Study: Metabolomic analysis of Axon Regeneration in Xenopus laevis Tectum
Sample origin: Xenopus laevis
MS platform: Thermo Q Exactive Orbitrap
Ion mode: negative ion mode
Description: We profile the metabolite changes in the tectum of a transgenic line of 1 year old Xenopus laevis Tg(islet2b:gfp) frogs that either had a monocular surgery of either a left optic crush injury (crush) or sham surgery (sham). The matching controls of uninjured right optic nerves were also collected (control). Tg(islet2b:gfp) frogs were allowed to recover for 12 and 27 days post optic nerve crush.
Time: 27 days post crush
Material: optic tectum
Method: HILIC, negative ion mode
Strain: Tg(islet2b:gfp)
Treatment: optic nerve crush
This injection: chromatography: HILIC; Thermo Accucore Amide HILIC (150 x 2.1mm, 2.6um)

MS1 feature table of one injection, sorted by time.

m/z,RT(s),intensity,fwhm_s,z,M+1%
441.6817,858,9.0e3,20,-,-
135.9701,858,7.9e3,17,-,-
203.7987,858,7.7e3,6,-,-
214.1347,858,7.6e3,6,-,-
257.0530,858,6.8e3,5,-,-
104.9527,858,6.7e3,4,-,-
125.8993,858,6.0e3,6,-,-
158.8459,858,5.8e3,4,-,-
168.9119,858,5.4e3,5,-,-
146.9651,858,5.0e3,7,-,-
316.9483,858,5.0e3,5,-,-
166.8359,858,4.6e3,4,-,-
383.1577,858,4.5e3,5,-,-
177.8442,858,4.4e3,6,-,-
250.1118,858,4.4e3,5,-,-
152.8829,858,4.2e3,5,-,-
150.8858,858,4.1e3,7,-,-
173.0844,858,4.1e3,5,-,-
105.0175,858,4.0e3,7,-,-
254.9973,858,3.7e3,6,-,-
70.9448,858,3.4e3,7,-,-
278.0732,858,3.2e3,13,-,-
169.9281,858,3.2e3,8,-,-
110.8979,858,3.0e3,7,-,-
231.9316,858,2.9e3,5,-,-
189.9310,858,2.7e3,4,-,-
209.0615,858,2.7e3,6,-,-
171.8704,858,2.5e3,18,-,-
282.0675,858,2.2e3,17,-,-
789.4398,858,2.2e3,32,-,-
88.0028,858,2.2e3,8,-,-
339.2003,858,2.1e3,6,-,-
168.8314,858,2.0e3,10,-,-
87.7199,858,1.8e3,20,-,-
136.8610,859,7.9e3,6,-,-
117.9999,859,4.9e3,7,-,-
219.8552,860,3.1e4,6,-,-
180.9725,860,2.2e4,6,-,-
92.0058,860,2.2e4,6,-,-
92.9268,860,1.9e4,6,-,-
94.9239,860,1.3e4,6,-,-
119.0339,860,1.3e4,6,-,-
248.9606,860,1.3e4,7,-,-
93.0067,860,9.0e3,7,-,-
129.9748,860,7.8e3,4,-,-
116.0029,860,6.9e3,7,-,-
94.9893,860,6.9e3,7,-,-
136.8912,860,5.0e3,6,-,-
167.8360,860,4.9e3,6,-,-
236.0870,860,4.6e3,5,-,-
219.0967,860,4.6e3,7,-,-
137.0082,860,4.0e3,4,-,-
196.9466,860,3.8e3,5,-,-
197.0380,860,3.7e3,7,-,-
325.1848,860,3.3e3,6,-,-
150.9407,860,3.1e3,4,-,-
213.9702,860,2.5e3,6,-,-
284.0811,860,1.8e3,10,-,-
145.9489,860,1.5e3,19,-,-
193.8151,866,3.9e4,4,-,-
105.0182,866,3.8e4,4,-,-
219.8551,866,3.0e4,4,-,-
221.8522,866,2.9e4,5,-,-
134.8651,866,2.9e4,4,-,-
164.8354,866,2.9e4,4,-,-
205.8393,866,2.8e4,4,-,-
207.8364,866,2.8e4,4,-,-
161.8415,866,2.4e4,4,-,-
159.8444,866,2.2e4,4,-,-
136.8622,866,2.0e4,4,-,-
128.9586,866,2.0e4,4,-,-
162.8416,866,1.8e4,4,-,-
259.8165,866,1.6e4,8,-,-
127.0003,866,1.5e4,4,-,-
164.8388,866,1.5e4,4,-,-
92.0058,866,1.4e4,4,-,-
248.9606,866,1.3e4,4,-,-
123.9011,866,1.2e4,4,-,-
119.0339,866,1.2e4,4,-,-
140.9118,866,1.1e4,5,-,-
421.2272,866,1.1e4,4,-,-
381.1605,866,9.4e3,4,-,-
136.8610,866,9.1e3,4,-,-
102.9557,866,8.5e3,4,-,-
119.9459,866,7.9e3,5,-,-
94.9239,866,7.9e3,5,-,-
163.8385,866,7.5e3,4,-,-
158.8459,866,6.5e3,5,-,-
166.8343,866,6.1e3,6,-,-
164.8371,866,6.1e3,4,-,-
129.9748,866,6.0e3,5,-,-
262.9765,866,5.3e3,14,-,-
155.8733,866,4.2e3,5,-,-
231.9317,866,4.1e3,9,-,-
238.9317,866,3.9e3,5,-,-
121.9430,866,3.3e3,4,-,-
171.8306,866,2.7e3,8,-,-
187.8605,866,2.7e3,18,-,-
87.7153,866,1.8e3,7,-,-
789.4239,868,2.3e3,18,-,-
87.7151,869,1.7e3,15,-,-
188.8970,870,1.1e4,4,-,-
134.8937,871,2.5e4,9,-,-
159.8443,871,1.1e4,3,-,-
164.8360,871,1.1e4,4,-,-
136.8908,871,9.2e3,13,-,-
219.8552,872,2.5e4,3,-,-
207.8365,872,2.4e4,3,-,-
258.0468,872,1.9e4,4,-,-
196.8110,872,1.5e4,3,-,-
119.0339,872,1.5e4,4,-,-
164.8388,872,1.3e4,3,-,-
209.8335,872,1.1e4,14,-,-
140.9119,872,1.1e4,4,-,-
182.0221,872,9.2e3,4,-,-
200.8052,872,8.9e3,3,-,-
153.8678,872,7.8e3,4,-,-
200.1190,872,7.7e3,4,-,-
137.0082,872,4.5e3,12,-,-
179.8409,872,3.7e3,10,-,-
264.9348,875,5.7e3,10,-,-
196.9466,875,4.8e3,12,-,-
196.0378,875,1.7e3,9,-,-
180.9725,877,3.1e4,8,-,-
162.8417,877,2.5e4,8,-,-
164.8360,877,2.3e4,4,-,-
140.9118,877,1.4e4,4,-,-
142.9089,877,1.1e4,13,-,-
166.8343,877,7.9e3,13,-,-
441.6816,877,7.4e3,9,-,-
125.8993,877,7.0e3,9,-,-
108.9008,877,6.2e3,9,-,-
118.9297,877,6.1e3,9,-,-
439.6846,877,5.8e3,13,-,-
155.8733,877,5.6e3,9,-,-
150.8858,877,5.5e3,13,-,-
236.0960,877,5.1e3,14,-,-
316.9482,877,4.8e3,13,-,-
116.9714,877,2.7e3,9,-,-
114.9888,877,2.7e3,8,-,-
332.9224,877,2.4e3,17,-,-
199.7994,877,2.3e3,10,-,-
144.9060,877,2.2e3,23,-,-
182.9881,877,1.5e3,13,-,-
207.8364,879,3.7e4,8,-,-
205.8393,879,3.7e4,8,-,-
161.8415,879,3.4e4,8,-,-
159.8444,879,3.2e4,9,-,-
94.9239,879,2.8e4,7,-,-
164.8353,879,2.6e4,4,-,-
188.8970,879,2.6e4,9,-,-
102.9557,879,2.5e4,5,-,-
119.0339,879,2.5e4,8,-,-
259.8165,879,1.9e4,6,-,-
381.1605,879,1.8e4,15,1,27
107.9927,879,1.5e4,6,-,-
163.8385,879,1.4e4,6,-,-
94.9893,879,1.2e4,7,-,-
257.0530,879,9.1e3,9,-,-
80.9731,879,8.3e3,4,-,-
137.0082,879,6.6e3,6,-,-
166.8359,879,6.5e3,6,-,-
211.9731,879,6.3e3,7,-,-
280.0703,879,6.2e3,8,-,-
70.9448,879,5.9e3,7,-,-
199.0350,879,5.5e3,6,-,-
110.8979,879,5.4e3,6,-,-
88.0028,879,5.2e3,5,-,-
177.8442,879,5.1e3,6,-,-
240.0047,879,4.9e3,7,-,-
125.8981,879,4.9e3,9,-,-
256.9944,879,4.8e3,12,-,-
231.9316,879,4.7e3,9,-,-
230.0072,879,4.6e3,6,-,-
96.9864,879,4.5e3,8,-,-
422.2305,879,4.4e3,8,-,-
238.9317,879,4.4e3,13,-,-
197.0380,879,4.3e3,8,-,-
121.9430,879,4.3e3,13,-,-
253.8270,879,4.2e3,13,-,-
181.8368,879,3.9e3,8,-,-
311.1691,879,3.9e3,12,-,-
96.9209,879,3.8e3,5,-,-
443.6787,879,3.8e3,12,-,-
144.0343,879,3.8e3,10,-,-
233.9182,879,3.5e3,5,-,-
245.9474,879,3.5e3,8,-,-
256.8221,879,3.5e3,15,-,-
163.9879,879,3.5e3,7,-,-
265.1483,879,3.4e3,8,-,-
189.8610,879,3.4e3,7,-,-
221.0527,879,3.3e3,9,-,-
126.9793,879,3.3e3,6,-,-
171.8314,879,3.2e3,6,-,-
168.8314,879,3.0e3,12,-,-
258.8192,879,3.0e3,12,-,-
282.0674,879,3.0e3,18,-,-
186.8636,879,2.9e3,12,-,-
120.9268,879,2.9e3,13,-,-
261.8136,879,2.8e3,12,-,-
172.9407,879,2.8e3,10,-,-
156.0559,879,2.7e3,13,-,-
171.8703,879,2.7e3,7,-,-
209.0614,879,2.7e3,8,-,-
105.9593,879,2.6e3,5,-,-
189.9311,879,2.5e3,8,-,-
179.9022,879,2.5e3,6,-,-
437.6880,879,2.5e3,8,-,-
81.9770,879,2.4e3,6,-,-
89.0232,879,2.4e3,5,-,-
789.4709,879,2.2e3,7,-,-
214.0485,879,2.2e3,13,-,-
224.0773,879,2.2e3,14,-,-
279.8669,879,2.1e3,10,-,-
231.9211,879,2.1e3,8,-,-
284.0811,879,2.0e3,10,-,-
154.8799,879,2.0e3,16,-,-
203.9469,879,2.0e3,17,-,-
267.9532,879,1.9e3,8,-,-
270.0655,879,1.9e3,17,-,-
189.9206,879,1.9e3,9,-,-
232.1091,879,1.9e3,15,-,-
384.9359,879,1.9e3,14,-,-
174.9554,879,1.8e3,13,-,-
260.1407,879,1.7e3,8,-,-
201.0322,879,1.7e3,5,-,-
208.9342,879,1.5e3,9,-,-
219.8551,881,4.0e4,8,-,-
92.9268,881,3.7e4,7,-,-
128.9586,881,3.1e4,8,-,-
164.8359,881,2.5e4,4,-,-
223.8493,881,1.3e4,10,-,-
116.0028,881,1.1e4,9,-,-
129.9748,881,1.1e4,4,-,-
136.8912,881,8.7e3,8,-,-
91.0042,881,8.4e3,4,-,-
197.8027,881,7.9e3,10,-,-
170.9436,881,7.3e3,14,-,-
194.9882,881,6.2e3,9,-,-
158.8459,881,5.7e3,5,-,-
150.9407,881,4.8e3,7,-,-
130.9557,881,4.3e3,7,-,-
82.9701,881,3.0e3,9,-,-
259.9633,881,2.5e3,14,-,-
126.9042,881,2.3e3,16,-,-
238.0930,881,2.1e3,9,-,-
241.7579,881,2.0e3,13,-,-
178.9767,881,1.6e3,14,-,-
134.8937,884,3.5e4,6,-,-
132.8992,885,3.4e3,15,-,-
158.9383,885,2.3e3,12,-,-
136.8622,887,4.0e4,4,-,-
119.0340,887,2.5e4,4,-,-
421.2273,887,2.4e4,4,-,-
198.8080,887,2.3e4,6,-,-
164.8354,887,2.2e4,7,-,-
116.9275,887,2.1e4,6,-,-
148.0066,887,1.8e4,6,-,-
123.9011,887,1.7e4,10,-,-
136.8908,887,1.7e4,6,-,-
223.8493,887,1.7e4,6,-,-
135.9701,887,1.5e4,6,-,-
144.9226,887,1.5e4,14,-,-
136.8610,887,1.4e4,7,-,-
119.9460,887,1.3e4,6,-,-
248.9606,887,1.2e4,5,-,-
209.8335,887,1.0e4,9,-,-
155.8649,887,9.3e3,7,-,-
214.1347,887,8.2e3,16,-,-
146.9651,887,7.2e3,10,-,-
138.8592,887,6.9e3,4,-,-
194.9883,887,6.1e3,5,-,-
118.9297,887,6.0e3,9,-,-
325.1847,887,5.8e3,6,-,-
125.8981,887,5.8e3,7,-,-
152.8829,887,5.7e3,9,-,-
179.8412,887,5.1e3,7,-,-
311.1692,887,4.8e3,8,-,-
228.9940,887,3.6e3,23,-,-
232.1091,887,2.6e3,5,-,-
142.9742,887,1.9e3,16,-,-
298.9432,887,1.7e3,8,-,-
193.8151,892,4.0e4,4,-,-
257.8194,892,4.0e4,5,-,-
255.8223,892,3.8e4,5,-,-
134.8648,892,3.7e4,6,-,-
136.8622,892,2.6e4,4,-,-
161.8414,892,2.5e4,6,-,-
159.8444,892,2.3e4,6,-,-
219.8551,892,2.3e4,4,-,-
207.8364,892,2.1e4,4,-,-
205.8393,892,2.1e4,5,-,-
221.8522,892,2.0e4,4,-,-
180.9724,892,2.0e4,4,-,-
128.9586,892,1.7e4,6,-,-
421.2272,892,1.6e4,6,-,-
162.8417,892,1.5e4,6,-,-
190.8941,892,1.5e4,5,-,-
164.8356,892,1.4e4,5,-,-
119.0339,892,1.3e4,7,-,-
167.9310,892,1.3e4,6,-,-
119.9459,892,1.2e4,6,-,-
182.0220,892,1.1e4,5,-,-
248.9606,892,1.1e4,4,-,-
127.0003,892,9.2e3,4,-,-
163.8385,892,7.7e3,4,-,-
115.9196,892,6.3e3,4,-,-
166.8345,892,6.2e3,6,-,-
155.8734,892,6.1e3,4,-,-
138.8592,892,5.1e3,5,-,-
196.9466,892,4.3e3,4,-,-
169.8628,892,3.7e3,5,-,-
136.8907,893,1.5e4,7,-,-
134.8639,894,2.2e4,3,-,-
134.8639,899,3.5e4,4,-,-
140.9118,899,1.1e4,8,-,-
